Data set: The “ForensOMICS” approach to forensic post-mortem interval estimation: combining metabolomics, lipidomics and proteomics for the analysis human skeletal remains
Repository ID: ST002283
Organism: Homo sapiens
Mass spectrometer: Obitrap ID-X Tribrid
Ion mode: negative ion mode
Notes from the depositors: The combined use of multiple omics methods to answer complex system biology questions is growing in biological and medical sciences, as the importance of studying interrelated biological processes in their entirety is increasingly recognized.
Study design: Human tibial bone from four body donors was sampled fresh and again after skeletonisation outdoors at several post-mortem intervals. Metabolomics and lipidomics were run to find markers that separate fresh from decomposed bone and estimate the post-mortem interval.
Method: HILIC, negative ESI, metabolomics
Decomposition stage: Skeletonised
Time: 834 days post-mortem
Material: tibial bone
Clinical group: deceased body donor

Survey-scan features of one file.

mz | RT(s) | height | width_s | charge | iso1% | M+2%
441.193 | 189 | 3.6e4 | 6 | - | - | -
506.311 | 189 | 6.4e4 | 5 | 1 | 33 | -
684.452 | 189 | 3.6e4 | 6 | - | - | -
508.874 | 189 | 3.4e4 | 23 | - | - | -
549.450 | 190 | 1.1e5 | 7 | 1 | 42 | -
412.121 | 190 | 4.8e4 | 19 | - | - | -
437.268 | 190 | 3.8e4 | 6 | - | - | -
620.287 | 190 | 3.6e4 | 5 | - | - | -
749.465 | 190 | 1.1e5 | 6 | 1 | 35 | -
720.489 | 190 | 6.3e4 | 6 | 1 | 45 | -
530.256 | 191 | 1.2e5 | 6 | - | - | -
548.311 | 191 | 2.0e5 | 6 | 1 | 35 | 12
354.242 | 191 | 1.0e5 | 5 | 1 | 32 | -
406.250 | 191 | 5.3e4 | 5 | - | - | -
459.346 | 191 | 4.3e4 | 10 | - | - | -
635.472 | 191 | 4.3e4 | 7 | - | - | -
645.298 | 191 | 3.7e4 | 6 | - | - | -
693.479 | 191 | 3.5e4 | 7 | - | - | -
1051.653 | 191 | 3.4e4 | 5 | - | - | -
369.169 | 192 | 1.3e5 | 6 | 1 | 27 | -
797.553 | 192 | 6.6e4 | 7 | 1 | 67 | 57
521.292 | 192 | 5.6e4 | 6 | 1 | 34 | -
484.266 | 192 | 5.6e4 | 5 | 1 | 42 | -
797.460 | 192 | 4.0e4 | 6 | - | - | -
656.823 | 192 | 3.9e4 | 21 | - | - | -
536.311 | 193 | 1.8e5 | 6 | 1 | 36 | -
807.582 | 193 | 1.5e5 | 7 | 1 | 56 | -
445.258 | 193 | 8.3e4 | 22 | 1 | 30 | -
662.473 | 193 | 7.7e4 | 8 | - | - | -
531.258 | 193 | 6.3e4 | 5 | - | - | -
587.307 | 193 | 3.9e4 | 6 | - | - | -
687.594 | 193 | 3.6e4 | 7 | - | - | -
490.294 | 193 | 3.6e4 | 8 | - | - | -
921.559 | 193 | 3.4e4 | 8 | 1 | 66 | -
575.466 | 193 | 2.0e5 | 13 | 1 | 39 | -
1127.640 | 193 | 1.7e5 | 6 | 1 | 75 | -
698.468 | 193 | 1.7e5 | 10 | - | - | -
961.575 | 193 | 1.0e5 | 6 | 1 | 68 | 24
633.298 | 193 | 1.0e5 | 5 | 1 | 44 | -
509.292 | 193 | 6.0e4 | 5 | 1 | 41 | -
451.341 | 193 | 5.8e4 | 6 | 1 | 41 | -
1121.560 | 193 | 5.6e4 | 4 | 1 | 63 | -
1075.570 | 194 | 7.5e4 | 5 | 1 | 57 | -
579.424 | 194 | 3.9e4 | 7 | - | - | -
746.505 | 194 | 3.8e4 | 7 | 1 | 54 | -
821.471 | 195 | 1.4e5 | 7 | 1 | 52 | 23
699.467 | 195 | 1.1e5 | 9 | 1 | 41 | -
724.484 | 195 | 1.1e5 | 6 | 1 | 45 | -
775.481 | 195 | 7.6e4 | 6 | 1 | 35 | -
1129.645 | 195 | 6.8e4 | 5 | - | - | -
1012.666 | 195 | 6.7e4 | 6 | 1 | 53 | -
853.656 | 195 | 6.1e4 | 6 | - | - | -
399.263 | 195 | 5.5e4 | 6 | - | - | -
368.258 | 195 | 4.7e4 | 6 | - | - | -
367.320 | 195 | 3.8e4 | 5 | - | - | -
547.435 | 195 | 3.5e4 | 7 | - | - | -
820.519 | 195 | 3.5e4 | 3 | 1 | 56 | -
459.285 | 195 | 8.3e4 | 6 | 1 | 34 | -
556.271 | 195 | 5.3e4 | 6 | - | - | -
1195.918 | 195 | 4.2e4 | 5 | 1 | 67 | -
1153.655 | 195 | 3.9e4 | 6 | 1 | 67 | -
560.348 | 195 | 3.8e4 | 9 | - | - | -
706.433 | 195 | 3.7e4 | 8 | - | - | -
653.373 | 196 | 4.6e4 | 6 | - | - | -
529.958 | 196 | 3.5e4 | 4 | - | - | -
536.423 | 197 | 1.4e5 | 6 | 1 | 20 | -
737.384 | 197 | 9.3e4 | 6 | 1 | 48 | -
739.520 | 197 | 7.1e4 | 8 | 1 | 58 | -
487.330 | 197 | 5.7e4 | 5 | - | - | -
574.327 | 197 | 5.5e4 | 11 | 1 | 37 | -
854.659 | 197 | 3.4e4 | 5 | - | - | -
620.454 | 197 | 1.6e5 | 10 | - | - | -
669.397 | 197 | 1.4e5 | 6 | 1 | 40 | -
618.399 | 197 | 6.8e4 | 5 | 1 | 47 | -
1171.878 | 197 | 5.9e4 | 5 | 1 | 79 | -
805.371 | 197 | 5.0e4 | 6 | 1 | 48 | -
650.866 | 197 | 4.2e4 | 21 | - | - | -
591.380 | 197 | 4.2e4 | 5 | - | - | -
631.391 | 197 | 4.2e4 | 5 | - | - | -
579.496 | 197 | 3.9e4 | 7 | - | - | -
507.350 | 197 | 3.5e4 | 6 | - | - | -
503.282 | 197 | 3.4e4 | 7 | - | - | -
513.346 | 198 | 1.3e5 | 7 | 1 | 43 | -
1035.604 | 198 | 1.1e5 | 14 | 1 | 27 | -
557.455 | 198 | 7.5e4 | 23 | - | - | -
677.432 | 198 | 5.9e4 | 7 | - | - | -
650.489 | 198 | 4.6e4 | 8 | - | - | -
559.346 | 198 | 8.4e4 | 23 | - | - | -
530.301 | 198 | 6.0e4 | 6 | - | - | -
649.487 | 199 | 1.2e5 | 7 | - | - | -
835.486 | 200 | 1.7e5 | 11 | 1 | 54 | -
1023.571 | 200 | 1.3e5 | 9 | - | - | -
546.295 | 200 | 1.3e5 | 7 | 1 | 40 | -
789.499 | 200 | 7.3e4 | 5 | 1 | 48 | -
479.409 | 200 | 5.0e4 | 7 | 1 | 33 | -
760.520 | 200 | 4.9e4 | 5 | - | - | -
531.321 | 201 | 1.9e5 | 6 | 1 | 37 | -
562.327 | 201 | 5.3e4 | 12 | - | - | -
519.276 | 201 | 4.0e4 | 7 | - | - | -
743.506 | 201 | 5.1e4 | 6 | - | - | -
551.465 | 201 | 4.3e4 | 11 | - | - | -
1079.710 | 201 | 3.8e4 | 3 | 1 | 59 | -
427.342 | 201 | 3.7e4 | 4 | - | - | -
525.378 | 201 | 3.4e4 | 14 | - | - | -
753.535 | 202 | 1.4e5 | 6 | 1 | 60 | -
511.174 | 202 | 1.2e5 | 11 | - | - | -
729.623 | 202 | 1.0e5 | 2 | 1 | 34 | 83
691.535 | 202 | 9.9e4 | 5 | 1 | 42 | -
933.758 | 202 | 9.9e4 | 4 | 1 | 51 | -
538.327 | 202 | 9.9e4 | 5 | 1 | 36 | -
839.572 | 202 | 9.2e4 | 5 | - | - | -
648.368 | 202 | 9.2e4 | 9 | - | - | -
466.301 | 202 | 8.9e4 | 6 | - | - | -
1050.590 | 202 | 8.5e4 | 10 | - | - | -
621.458 | 202 | 8.2e4 | 9 | - | - | -
527.288 | 202 | 6.8e4 | 6 | - | - | -
411.268 | 202 | 6.3e4 | 5 | - | - | -
536.197 | 202 | 5.9e4 | 13 | - | - | -
397.087 | 202 | 5.9e4 | 7 | - | - | -
1157.935 | 202 | 5.8e4 | 4 | - | - | -
431.192 | 202 | 5.5e4 | 6 | - | - | -
601.376 | 202 | 5.2e4 | 9 | - | - | -
676.390 | 202 | 5.2e4 | 8 | - | - | -
381.297 | 202 | 5.1e4 | 6 | - | - | -
584.396 | 202 | 4.9e4 | 5 | - | - | -
515.349 | 202 | 4.9e4 | 6 | - | - | -
617.182 | 202 | 4.7e4 | 6 | - | - | -
740.506 | 202 | 4.5e4 | 5 | - | - | -
396.257 | 202 | 4.5e4 | 5 | - | - | -
608.319 | 202 | 4.4e4 | 4 | - | - | -
1075.857 | 202 | 4.2e4 | 4 | - | - | -
534.282 | 202 | 4.2e4 | 6 | - | - | -
484.325 | 202 | 3.7e4 | 8 | - | - | -
1048.636 | 202 | 3.6e4 | 7 | - | - | -
439.282 | 202 | 9.8e4 | 6 | 1 | 34 | 49
381.193 | 202 | 9.7e4 | 5 | - | - | -
561.302 | 202 | 5.6e4 | 6 | - | - | -
549.195 | 202 | 4.3e4 | 6 | - | - | -
613.444 | 202 | 3.7e4 | 4 | - | - | -
544.420 | 203 | 1.2e5 | 5 | 1 | 46 | -
479.372 | 203 | 9.7e4 | 6 | 1 | 30 | -
517.472 | 203 | 8.8e4 | 5 | 1 | 38 | -
517.402 | 203 | 8.6e4 | 4 | - | - | -
815.524 | 203 | 4.0e4 | 10 | - | - | -
559.306 | 203 | 3.7e4 | 7 | - | - | -
527.377 | 203 | 3.6e4 | 6 | - | - | -
602.444 | 203 | 3.4e4 | 7 | - | - | -
519.395 | 203 | 3.4e4 | 5 | - | - | -
411.382 | 204 | 2.0e5 | 6 | 1 | 24 | -
675.503 | 204 | 1.8e5 | 6 | 1 | 46 | -
380.294 | 204 | 1.6e5 | 5 | - | - | -
650.534 | 204 | 1.6e5 | 5 | 1 | 49 | -
739.503 | 204 | 1.5e5 | 6 | - | - | -
569.334 | 204 | 1.5e5 | 8 | 1 | 39 | -
1141.655 | 204 | 1.5e5 | 6 | 1 | 91 | 26
1021.599 | 204 | 1.5e5 | 5 | 1 | 60 | -
384.289 | 204 | 1.4e5 | 6 | 1 | 26 | -
993.656 | 204 | 1.4e5 | 6 | 1 | 69 | 31
571.393 | 204 | 1.3e5 | 8 | 1 | 38 | -
557.336 | 204 | 1.1e5 | 5 | 1 | 26 | -
395.264 | 204 | 9.1e4 | 6 | - | - | -
675.388 | 204 | 8.9e4 | 18 | - | - | -
592.295 | 204 | 8.9e4 | 5 | 1 | 36 | -
835.612 | 204 | 8.8e4 | 6 | 1 | 59 | -
494.359 | 204 | 8.1e4 | 12 | - | - | -
560.310 | 204 | 7.7e4 | 6 | - | - | -
402.162 | 204 | 7.4e4 | 4 | - | - | -
543.487 | 204 | 6.3e4 | 14 | 1 | 37 | -
439.352 | 204 | 6.3e4 | 9 | 1 | 46 | -
438.287 | 204 | 6.2e4 | 8 | - | - | -
483.326 | 204 | 6.1e4 | 8 | - | - | -
1037.600 | 204 | 5.9e4 | 27 | - | - | -
685.170 | 204 | 5.5e4 | 7 | - | - | -
642.376 | 204 | 5.3e4 | 4 | 1 | 55 | 84
556.316 | 204 | 5.2e4 | 4 | - | - | -
594.852 | 204 | 5.2e4 | 9 | - | - | -
805.620 | 204 | 5.2e4 | 8 | 1 | 63 | -
549.450 | 204 | 5.1e4 | 6 | - | - | -
463.326 | 204 | 5.1e4 | 14 | - | - | -
763.574 | 204 | 5.0e4 | 8 | 1 | 69 | -
840.573 | 204 | 5.0e4 | 5 | - | - | -
422.111 | 204 | 5.0e4 | 8 | - | - | -
467.334 | 204 | 4.8e4 | 13 | - | - | -
618.350 | 204 | 4.7e4 | 12 | - | - | -
732.624 | 204 | 4.7e4 | 6 | - | - | -
572.310 | 204 | 4.7e4 | 7 | - | - | -
651.459 | 204 | 4.7e4 | 3 | - | - | -
707.368 | 204 | 4.6e4 | 7 | - | - | -
777.537 | 204 | 4.5e4 | 5 | - | - | -
650.456 | 204 | 4.4e4 | 2 | - | - | -
732.437 | 204 | 4.4e4 | 10 | - | - | -
547.315 | 204 | 4.3e4 | 4 | - | - | -
1011.579 | 204 | 4.3e4 | 5 | 1 | 66 | -
512.176 | 204 | 3.9e4 | 10 | - | - | -
377.299 | 204 | 3.8e4 | 8 | - | - | -
837.491 | 204 | 3.8e4 | 9 | - | - | -
708.371 | 204 | 3.6e4 | 3 | - | - | -
740.602 | 204 | 3.4e4 | 3 | - | - | -
825.557 | 204 | 1.1e5 | 5 | 1 | 52 | -
983.628 | 204 | 8.5e4 | 10 | 1 | 55 | -
961.576 | 204 | 8.4e4 | 6 | 1 | 85 | 29
639.381 | 204 | 7.3e4 | 8 | 1 | 58 | -
623.473 | 204 | 6.8e4 | 6 | - | - | -
772.483 | 204 | 6.4e4 | 11 | 1 | 64 | -
775.355 | 204 | 5.8e4 | 4 | - | - | -
679.477 | 204 | 5.3e4 | 4 | - | - | -
636.530 | 204 | 5.2e4 | 5 | - | - | -
401.352 | 204 | 5.0e4 | 8 | - | - | -
649.371 | 204 | 4.9e4 | 13 | - | - | -
733.509 | 204 | 4.7e4 | 5 | - | - | -
586.324 | 204 | 4.2e4 | 9 | - | - | -
640.464 | 204 | 4.2e4 | 5 | - | - | -
623.356 | 204 | 4.2e4 | 5 | - | - | -
650.367 | 204 | 4.2e4 | 12 | - | - | -
469.367 | 204 | 4.0e4 | 4 | - | - | -
404.290 | 204 | 4.0e4 | 8 | - | - | -
499.354 | 204 | 3.8e4 | 9 | - | - | -
557.431 | 204 | 3.6e4 | 5 | - | - | -
572.342 | 204 | 3.6e4 | 8 | - | - | -
542.368 | 204 | 3.5e4 | 7 | - | - | -
683.421 | 205 | 6.9e4 | 14 | 1 | 49 | -
633.341 | 205 | 6.4e4 | 13 | 1 | 40 | -
415.232 | 205 | 5.8e4 | 5 | - | - | -
510.388 | 205 | 5.2e4 | 8 | - | - | -
521.455 | 205 | 5.1e4 | 8 | - | - | -
606.322 | 205 | 5.0e4 | 8 | 1 | 50 | -
517.388 | 205 | 1.5e5 | 6 | 1 | 40 | -
730.436 | 205 | 1.4e5 | 11 | 1 | 49 | -
545.337 | 205 | 6.5e4 | 5 | 1 | 38 | -
1038.599 | 205 | 5.0e4 | 15 | - | - | -
574.388 | 205 | 4.0e4 | 5 | - | - | -
444.342 | 205 | 3.9e4 | 5 | - | - | -
686.428 | 205 | 3.9e4 | 11 | - | - | -
1146.940 | 205 | 3.6e4 | 3 | - | - | -
477.342 | 205 | 3.5e4 | 5 | - | - | -
368.294 | 206 | 1.6e5 | 5 | 1 | 30 | -
663.503 | 206 | 1.4e5 | 6 | 1 | 44 | -
362.282 | 206 | 1.4e5 | 5 | 1 | 28 | 36
681.479 | 206 | 8.7e4 | 6 | 1 | 40 | 30
547.352 | 206 | 7.7e4 | 5 | 1 | 42 | -
688.389 | 206 | 5.8e4 | 11 | 1 | 66 | -
1026.682 | 206 | 1.9e5 | 6 | 1 | 57 | 22
947.775 | 206 | 1.5e5 | 5 | 1 | 67 | 20
509.383 | 206 | 1.2e5 | 5 | - | - | -
427.352 | 206 | 1.1e5 | 6 | 1 | 41 | -
503.230 | 206 | 4.4e4 | 5 | - | - | -
389.300 | 206 | 4.2e4 | 4 | - | - | -
372.310 | 207 | 1.8e5 | 6 | 1 | 29 | -
748.521 | 208 | 1.3e5 | 6 | 1 | 39 | -
366.279 | 208 | 7.6e4 | 6 | 1 | 32 | -
352.263 | 208 | 4.4e4 | 9 | - | - | -
382.273 | 208 | 7.9e4 | 9 | - | - | -
985.627 | 208 | 4.4e4 | 10 | - | - | -
1140.659 | 208 | 3.9e4 | 5 | - | - | -
777.497 | 209 | 1.6e5 | 6 | 1 | 53 | 14
973.791 | 209 | 5.6e4 | 5 | 1 | 60 | -
515.326 | 209 | 6.3e4 | 6 | 1 | 49 | -
387.095 | 209 | 4.5e4 | 5 | - | - | -
445.320 | 210 | 1.1e5 | 5 | 1 | 36 | -
495.336 | 210 | 5.2e4 | 9 | 1 | 25 | -
403.262 | 210 | 4.6e4 | 6 | 1 | 32 | -
480.440 | 211 | 1.8e5 | 6 | 1 | 40 | -
719.147 | 211 | 7.5e4 | 5 | 1 | 66 | 76
658.431 | 211 | 7.0e4 | 5 | 1 | 31 | -
747.525 | 211 | 6.6e4 | 18 | - | - | -
547.256 | 211 | 6.3e4 | 5 | 1 | 40 | -
689.518 | 211 | 1.1e5 | 5 | 1 | 58 | -
746.165 | 211 | 9.5e4 | 5 | 1 | 54 | 46
839.572 | 211 | 7.2e4 | 6 | - | - | -
997.573 | 211 | 6.3e4 | 5 | - | - | -
354.242 | 211 | 5.4e4 | 5 | 1 | 35 | -
847.507 | 211 | 3.6e4 | 7 | - | - | -
999.573 | 211 | 3.6e4 | 4 | - | - | -
774.536 | 212 | 1.8e5 | 6 | 1 | 43 | 11
533.336 | 212 | 7.7e4 | 6 | 1 | 35 | -
487.331 | 212 | 7.5e4 | 6 | 1 | 33 | -
665.497 | 212 | 5.5e4 | 5 | - | - | -
779.551 | 212 | 5.4e4 | 7 | 1 | 65 | -
829.539 | 212 | 4.5e4 | 6 | 1 | 72 | -
660.457 | 213 | 6.9e4 | 5 | 1 | 47 | -
1078.653 | 213 | 4.3e4 | 7 | - | - | -
497.315 | 213 | 9.9e4 | 7 | - | - | -
499.277 | 213 | 4.0e4 | 5 | - | - | -
763.461 | 214 | 8.2e4 | 3 | 1 | 61 | -
1005.753 | 214 | 4.2e4 | 5 | 1 | 51 | -
821.598 | 215 | 1.2e5 | 8 | 1 | 60 | -
495.220 | 215 | 1.1e5 | 5 | 1 | 36 | -
444.222 | 215 | 1.1e5 | 5 | 1 | 27 | -
604.459 | 215 | 7.5e4 | 13 | 1 | 38 | -
603.424 | 215 | 1.0e5 | 6 | 1 | 45 | -
466.243 | 215 | 8.8e4 | 5 | 1 | 29 | -
555.461 | 215 | 8.0e4 | 5 | 1 | 31 | -
409.135 | 216 | 1.6e5 | 8 | 1 | 24 | 18
1047.615 | 216 | 1.4e5 | 8 | 1 | 60 | -
702.457 | 216 | 1.1e5 | 6 | 1 | 34 | -
375.147 | 216 | 4.8e4 | 6 | - | - | -
770.445 | 216 | 4.2e4 | 6 | - | - | -
771.446 | 216 | 3.7e4 | 8 | - | - | -
811.569 | 216 | 6.4e4 | 8 | 1 | 47 | 41
935.574 | 216 | 4.0e4 | 6 | 1 | 62 | -
838.587 | 216 | 3.7e4 | 3 | - | - | -
913.580 | 217 | 1.0e5 | 8 | 1 | 62 | -
641.408 | 217 | 5.4e4 | 6 | 1 | 55 | -
549.450 | 217 | 4.4e4 | 8 | 1 | 41 | -
508.471 | 217 | 3.8e4 | 5 | - | - | -
483.336 | 218 | 5.8e4 | 4 | 1 | 48 | -
575.466 | 218 | 8.5e4 | 7 | - | - | -
483.440 | 218 | 7.1e4 | 6 | - | - | -
596.488 | 218 | 4.7e4 | 6 | - | - | -
511.435 | 218 | 4.0e4 | 6 | - | - | -
988.616 | 218 | 3.6e4 | 7 | - | - | -
681.478 | 219 | 1.8e5 | 6 | 1 | 43 | 14
671.450 | 219 | 1.2e5 | 5 | 1 | 41 | 36
795.455 | 219 | 6.0e4 | 6 | 1 | 54 | -
777.496 | 219 | 5.1e4 | 7 | 1 | 45 | -
698.469 | 219 | 4.6e4 | 8 | - | - | -
439.091 | 220 | 7.1e4 | 6 | 1 | 24 | 27
423.382 | 220 | 4.8e4 | 10 | - | - | -
625.411 | 220 | 3.8e4 | 7 | 1 | 36 | -
853.505 | 220 | 3.5e4 | 6 | - | - | -
737.496 | 220 | 3.4e4 | 9 | - | - | -
1011.586 | 220 | 8.0e4 | 8 | 1 | 74 | 63
1075.578 | 220 | 4.6e4 | 6 | 1 | 67 | -
951.572 | 221 | 2.0e5 | 7 | 1 | 59 | 49
915.594 | 221 | 1.5e5 | 6 | 1 | 56 | 19
978.590 | 221 | 1.2e5 | 6 | 1 | 62 | 24
645.465 | 221 | 1.1e5 | 6 | - | - | -
591.427 | 221 | 1.0e5 | 7 | - | - | -
616.459 | 221 | 1.0e5 | 7 | 1 | 47 | -
1085.604 | 221 | 6.3e4 | 7 | 1 | 53 | 47
412.121 | 221 | 5.2e4 | 33 | - | - | -
523.362 | 221 | 5.1e4 | 6 | 1 | 41 | -
1151.838 | 221 | 4.8e4 | 6 | 1 | 96 | -
730.328 | 221 | 4.8e4 | 36 | 2 | 49 | -
553.481 | 221 | 4.7e4 | 14 | - | - | -
839.572 | 221 | 3.6e4 | 7 | - | - | -
513.347 | 222 | 9.6e4 | 6 | - | - | -
529.342 | 223 | 6.7e4 | 6 | - | - | -
726.384 | 223 | 5.4e4 | 29 | 1 | 50 | -
514.350 | 223 | 5.1e4 | 7 | - | - | -
1067.604 | 223 | 4.8e4 | 7 | 1 | 76 | -
1095.633 | 223 | 4.4e4 | 7 | - | - | -
592.431 | 223 | 4.2e4 | 8 | - | - | -
602.444 | 224 | 1.4e5 | 7 | 1 | 40 | -
577.445 | 224 | 1.3e5 | 5 | 1 | 49 | 10
772.374 | 224 | 6.2e4 | 37 | - | - | -
531.487 | 224 | 5.3e4 | 8 | - | - | -
852.604 | 224 | 4.0e4 | 8 | 1 | 56 | -
1021.600 | 225 | 2.0e5 | 10 | 1 | 62 | 27
390.255 | 225 | 1.0e5 | 5 | 1 | 26 | -
836.616 | 225 | 9.8e4 | 8 | 1 | 32 | -
879.521 | 225 | 9.4e4 | 7 | 1 | 46 | -
356.305 | 225 | 4.5e4 | 5 | 1 | 35 | -
903.600 | 225 | 3.9e4 | 8 | - | - | -
684.338 | 225 | 3.9e4 | 5 | 1 | 40 | -
950.593 | 225 | 3.7e4 | 8 | - | - | -
511.331 | 225 | 3.6e4 | 6 | - | - | -
1007.672 | 225 | 3.5e4 | 8 | 1 | 61 | -
605.335 | 225 | 3.9e4 | 5 | - | - | -
417.274 | 226 | 1.9e5 | 6 | 1 | 32 | -
468.271 | 226 | 5.6e4 | 5 | - | - | -
1035.633 | 226 | 2.0e5 | 7 | 1 | 65 | 17
835.613 | 226 | 1.9e5 | 7 | - | - | -
515.271 | 226 | 9.7e4 | 5 | 1 | 41 | -
1149.612 | 226 | 9.5e4 | 6 | 1 | 88 | 33
825.585 | 226 | 9.3e4 | 7 | 1 | 61 | 50
501.347 | 226 | 7.3e4 | 6 | - | - | -
949.590 | 226 | 7.0e4 | 5 | - | - | -
799.518 | 226 | 5.5e4 | 6 | 1 | 47 | -
514.261 | 226 | 5.3e4 | 5 | - | - | -
536.475 | 226 | 4.8e4 | 6 | - | - | -
392.252 | 226 | 3.8e4 | 6 | - | - | -
469.320 | 227 | 1.1e5 | 7 | 1 | 39 | -
425.398 | 227 | 8.1e4 | 7 | 1 | 30 | -
651.482 | 227 | 7.2e4 | 7 | 1 | 51 | -
535.471 | 229 | 1.1e5 | 8 | - | - | -
495.440 | 229 | 1.1e5 | 12 | 1 | 47 | -
443.290 | 229 | 8.6e4 | 7 | 1 | 28 | -
715.495 | 229 | 8.1e4 | 5 | 1 | 38 | -
791.512 | 229 | 6.2e4 | 6 | 1 | 48 | -
519.407 | 229 | 5.8e4 | 6 | 1 | 45 | -
413.362 | 229 | 5.6e4 | 14 | - | - | -
505.331 | 229 | 5.4e4 | 5 | - | - | -
517.246 | 229 | 5.0e4 | 5 | 1 | 50 | -
461.398 | 229 | 4.2e4 | 9 | 1 | 36 | -
540.276 | 229 | 4.1e4 | 5 | - | - | -
416.270 | 229 | 3.7e4 | 5 | - | - | -
734.505 | 229 | 1.6e5 | 5 | - | - | -
837.501 | 229 | 1.2e5 | 6 | 1 | 71 | 26
762.541 | 229 | 6.1e4 | 8 | 1 | 29 | -
483.326 | 229 | 4.7e4 | 29 | - | - | -
773.376 | 229 | 4.6e4 | 30 | 1 | 47 | -
789.499 | 230 | 3.9e4 | 5 | 1 | 62 | -
454.388 | 230 | 3.8e4 | 7 | - | - | -
751.514 | 230 | 5.9e4 | 7 | - | - | -
495.336 | 231 | 6.1e4 | 6 | 1 | 39 | -
777.496 | 232 | 1.8e5 | 7 | 1 | 53 | -
761.540 | 232 | 9.2e4 | 8 | - | - | -
1033.847 | 232 | 6.3e4 | 5 | 1 | 56 | -
753.537 | 232 | 4.1e4 | 2 | 1 | 60 | -
